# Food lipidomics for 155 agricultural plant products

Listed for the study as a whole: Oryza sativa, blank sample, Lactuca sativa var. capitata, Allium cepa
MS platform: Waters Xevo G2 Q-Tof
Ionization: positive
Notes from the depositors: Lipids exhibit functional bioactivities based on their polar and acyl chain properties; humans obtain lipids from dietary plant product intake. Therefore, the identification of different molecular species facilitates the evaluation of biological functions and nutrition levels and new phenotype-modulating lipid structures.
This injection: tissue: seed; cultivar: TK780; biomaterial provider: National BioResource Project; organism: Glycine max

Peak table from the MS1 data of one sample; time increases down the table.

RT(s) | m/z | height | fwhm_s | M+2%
157 | 271.2769 | 1.6e3 | 2 | -
157 | 127.1126 | 8.5e2 | 2 | -
158 | 253.1434 | 1.1e3 | 1 | -
158 | 253.1790 | 6.8e2 | 2 | -
158 | 146.9789 | 6.3e2 | 6 | -
158 | 188.9573 | 1.5e3 | 4 | -
158 | 255.1223 | 6.2e2 | 5 | -
158 | 293.1792 | 6.2e2 | 2 | -
158 | 311.2984 | 5.8e2 | 3 | -
158 | 255.1591 | 1.2e3 | 8 | -
158 | 115.0745 | 7.5e2 | 2 | -
159 | 169.0858 | 2.1e3 | 15 | -
159 | 283.1512 | 1.2e3 | 2 | -
159 | 269.2434 | 1.0e3 | 3 | -
159 | 213.1141 | 1.1e3 | 3 | -
159 | 600.4195 | 8.8e2 | 2 | -
159 | 127.0761 | 7.5e2 | 2 | -
159 | 153.0935 | 6.2e2 | 2 | -
160 | 391.2827 | 2.2e3 | 14 | -
160 | 205.0834 | 1.2e3 | 2 | -
160 | 269.2482 | 1.1e3 | 14 | -
160 | 267.1622 | 9.1e2 | 2 | -
160 | 244.1558 | 7.4e2 | 2 | -
160 | 274.1638 | 7.2e2 | 5 | -
160 | 199.1009 | 6.3e2 | 3 | -
160 | 241.1021 | 6.2e2 | 2 | -
160 | 255.1963 | 5.7e2 | 4 | -
160 | 197.1175 | 1.2e3 | 3 | -
160 | 246.1655 | 1.0e3 | 2 | -
160 | 195.1032 | 6.4e2 | 5 | -
160 | 139.0423 | 6.0e2 | 2 | -
160 | 379.2818 | 1.3e3 | 3 | -
160 | 225.1132 | 9.3e2 | 6 | -
160 | 271.1541 | 8.8e2 | 3 | -
160 | 262.1656 | 7.5e2 | 4 | -
160 | 251.1276 | 7.5e2 | 2 | -
160 | 217.1096 | 6.4e2 | 3 | -
160 | 815.5626 | 6.4e2 | 3 | -
160 | 111.0908 | 6.1e2 | 3 | -
160 | 179.1062 | 6.0e2 | 5 | -
160 | 357.2980 | 1.2e3 | 3 | -
160 | 157.0869 | 1.0e3 | 5 | -
160 | 269.1304 | 1.0e3 | 2 | -
160 | 318.1873 | 7.4e2 | 2 | -
160 | 169.1227 | 7.0e2 | 6 | -
160 | 239.1237 | 6.5e2 | 2 | -
160 | 231.1548 | 5.7e2 | 2 | -
161 | 190.9568 | 2.4e3 | 3 | -
161 | 380.2850 | 8.1e2 | 2 | -
161 | 151.1099 | 7.1e2 | 2 | -
161 | 195.1381 | 6.3e2 | 2 | -
161 | 253.1821 | 7.8e2 | 3 | -
161 | 121.1197 | 1.1e3 | 2 | -
161 | 270.2784 | 1.1e3 | 2 | -
161 | 205.0876 | 1.0e3 | 6 | -
162 | 227.2004 | 6.8e2 | 2 | -
162 | 243.1204 | 6.6e2 | 3 | -
162 | 207.1595 | 6.1e2 | 1 | -
162 | 137.0962 | 1.1e3 | 2 | -
162 | 199.1675 | 8.0e2 | 1 | -
162 | 146.9816 | 7.1e2 | 3 | -
162 | 215.1292 | 6.9e2 | 5 | -
162 | 225.1458 | 6.4e2 | 5 | -
162 | 269.1399 | 5.7e2 | 5 | -
162 | 139.0503 | 1.3e3 | 5 | -
162 | 129.1001 | 9.4e2 | 1 | -
162 | 253.1447 | 9.6e2 | 5 | -
163 | 144.9823 | 1.8e3 | 8 | -
163 | 171.1476 | 1.1e3 | 7 | -
163 | 155.1068 | 1.7e3 | 12 | -
163 | 237.1498 | 8.8e2 | 1 | -
163 | 311.2957 | 8.4e2 | 3 | -
163 | 816.5518 | 6.2e2 | 5 | -
163 | 188.9594 | 1.3e3 | 3 | -
163 | 318.1837 | 1.0e3 | 1 | -
163 | 385.3606 | 6.4e2 | 2 | -
164 | 197.1190 | 1.2e3 | 10 | -
164 | 213.1111 | 1.1e3 | 3 | -
164 | 272.1517 | 6.1e2 | 2 | -
164 | 384.3456 | 1.3e3 | 2 | -
164 | 139.0766 | 8.8e2 | 4 | -
164 | 280.1625 | 8.7e2 | 3 | -
164 | 392.2852 | 8.2e2 | 2 | -
164 | 281.1359 | 6.5e2 | 1 | -
164 | 267.1432 | 1.0e3 | 4 | -
164 | 225.1090 | 9.3e2 | 1 | -
164 | 271.1511 | 9.1e2 | 2 | -
164 | 199.1707 | 8.0e2 | 2 | -
164 | 271.1897 | 7.9e2 | 6 | -
164 | 195.0977 | 6.3e2 | 3 | -
164 | 181.0875 | 5.9e2 | 4 | -
165 | 260.1545 | 8.5e2 | 3 | -
165 | 815.5429 | 7.0e2 | 4 | -
165 | 217.1028 | 5.8e2 | 1 | -
165 | 293.1748 | 5.7e2 | 3 | -
165 | 109.0651 | 5.7e2 | 4 | -
165 | 246.1701 | 1.0e3 | 5 | -
165 | 255.1588 | 9.1e2 | 3 | -
165 | 225.1896 | 7.6e2 | 3 | -
165 | 115.0750 | 6.1e2 | 6 | -
165 | 262.1623 | 5.8e2 | 4 | -
165 | 246.1763 | 8.3e2 | 3 | -
165 | 311.2923 | 8.2e2 | 3 | -
165 | 193.1406 | 6.9e2 | 3 | -
165 | 298.2753 | 6.6e2 | 3 | -
165 | 392.2895 | 6.2e2 | 2 | -
165 | 201.1128 | 1.3e3 | 7 | -
165 | 157.0869 | 1.3e3 | 10 | -
165 | 211.1692 | 9.8e2 | 1 | -
165 | 239.1268 | 9.1e2 | 2 | -
165 | 788.5456 | 9.1e2 | 2 | -
165 | 205.0838 | 8.9e2 | 4 | -
165 | 199.0955 | 8.6e2 | 3 | -
165 | 211.0925 | 7.0e2 | 3 | -
165 | 187.0966 | 6.9e2 | 8 | -
165 | 251.1279 | 6.5e2 | 2 | -
165 | 255.1948 | 5.7e2 | 4 | -
166 | 260.1492 | 1.2e3 | 10 | -
166 | 229.1427 | 1.2e3 | 3 | -
166 | 171.1016 | 1.1e3 | 17 | -
166 | 113.0599 | 7.5e2 | 4 | -
166 | 408.3052 | 2.0e3 | 3 | -
166 | 209.1532 | 1.9e3 | 4 | -
166 | 288.1827 | 1.0e3 | 13 | -
166 | 171.1438 | 8.2e2 | 3 | -
166 | 151.0960 | 7.3e2 | 2 | -
166 | 293.1792 | 5.8e2 | 2 | -
167 | 173.1322 | 2.5e3 | 3 | -
167 | 444.3769 | 1.9e3 | 3 | -
167 | 226.1809 | 1.2e3 | 4 | -
167 | 417.3644 | 1.1e3 | 3 | -
167 | 163.1474 | 1.0e3 | 4 | -
167 | 253.1424 | 9.8e2 | 5 | -
167 | 600.4114 | 7.6e2 | 4 | -
167 | 139.0754 | 6.7e2 | 11 | -
167 | 195.1229 | 6.2e2 | 4 | -
167 | 244.1906 | 1.6e3 | 3 | -
167 | 601.4257 | 1.2e3 | 4 | -
167 | 270.2440 | 1.1e3 | 3 | -
167 | 424.2772 | 8.4e2 | 4 | -
167 | 175.1470 | 7.9e2 | 1 | -
167 | 111.0818 | 5.9e2 | 6 | -
168 | 795.5307 | 1.3e3 | 5 | -
168 | 284.2963 | 7.6e2 | 5 | -
168 | 318.1934 | 7.4e2 | 3 | -
168 | 682.5278 | 7.0e2 | 2 | -
168 | 151.0989 | 6.8e2 | 3 | -
168 | 198.1856 | 6.7e2 | 2 | -
168 | 213.1123 | 1.5e3 | 4 | -
168 | 153.0904 | 8.0e2 | 10 | -
168 | 227.2045 | 7.2e2 | 4 | -
168 | 262.1705 | 7.0e2 | 5 | -
168 | 215.1692 | 6.0e2 | 2 | -
168 | 193.1442 | 8.7e2 | 3 | -
168 | 253.1749 | 6.3e2 | 3 | -
168 | 211.0966 | 5.7e2 | 5 | -
169 | 255.1574 | 1.3e3 | 8 | -
169 | 185.1170 | 1.2e3 | 26 | -
169 | 244.1518 | 9.6e2 | 5 | -
169 | 243.1241 | 8.8e2 | 5 | -
169 | 217.1085 | 6.3e2 | 2 | -
169 | 269.1737 | 6.0e2 | 14 | -
169 | 283.2661 | 5.7e2 | 1 | -
169 | 211.1310 | 1.5e3 | 1 | -
169 | 213.1499 | 1.1e3 | 6 | -
169 | 239.1297 | 8.7e2 | 4 | -
169 | 816.5765 | 6.7e2 | 1 | -
169 | 165.0922 | 6.6e2 | 11 | -
170 | 384.3447 | 2.1e3 | 7 | -
170 | 830.5436 | 1.5e3 | 5 | -
170 | 269.1424 | 1.0e3 | 3 | -
170 | 209.1176 | 9.9e2 | 8 | -
170 | 195.1277 | 8.9e2 | 2 | -
170 | 225.1458 | 9.2e2 | 3 | -
170 | 205.0892 | 8.9e2 | 2 | -
170 | 141.0907 | 8.1e2 | 16 | -
170 | 188.9578 | 1.6e3 | 10 | -
170 | 141.0941 | 5.9e2 | 2 | -
171 | 139.0490 | 1.2e3 | 10 | -
171 | 199.0973 | 8.7e2 | 2 | -
171 | 328.3161 | 6.3e2 | 3 | -
171 | 169.0865 | 2.3e3 | 5 | -
171 | 129.1021 | 9.8e2 | 10 | -
171 | 119.0895 | 7.9e2 | 14 | -
171 | 304.1684 | 7.4e2 | 1 | -
171 | 328.3281 | 5.7e2 | 1 | -
171 | 195.1375 | 1.2e3 | 2 | -
171 | 284.2986 | 8.3e2 | 2 | -
171 | 137.0969 | 6.6e2 | 8 | -
171 | 201.1172 | 6.4e2 | 5 | -
171 | 244.1552 | 6.4e2 | 6 | -
171 | 130.1591 | 6.2e2 | 3 | -
171 | 197.1530 | 6.1e2 | 6 | -
171 | 295.1894 | 6.0e2 | 2 | -
171 | 297.2730 | 5.7e2 | 2 | -
171 | 280.1620 | 8.8e2 | 2 | -
171 | 102.0895 | 5.8e2 | 1 | -
172 | 149.9317 | 2.5e3 | 67 | -
172 | 211.1339 | 1.7e3 | 17 | -
172 | 338.3403 | 1.4e3 | 9 | -
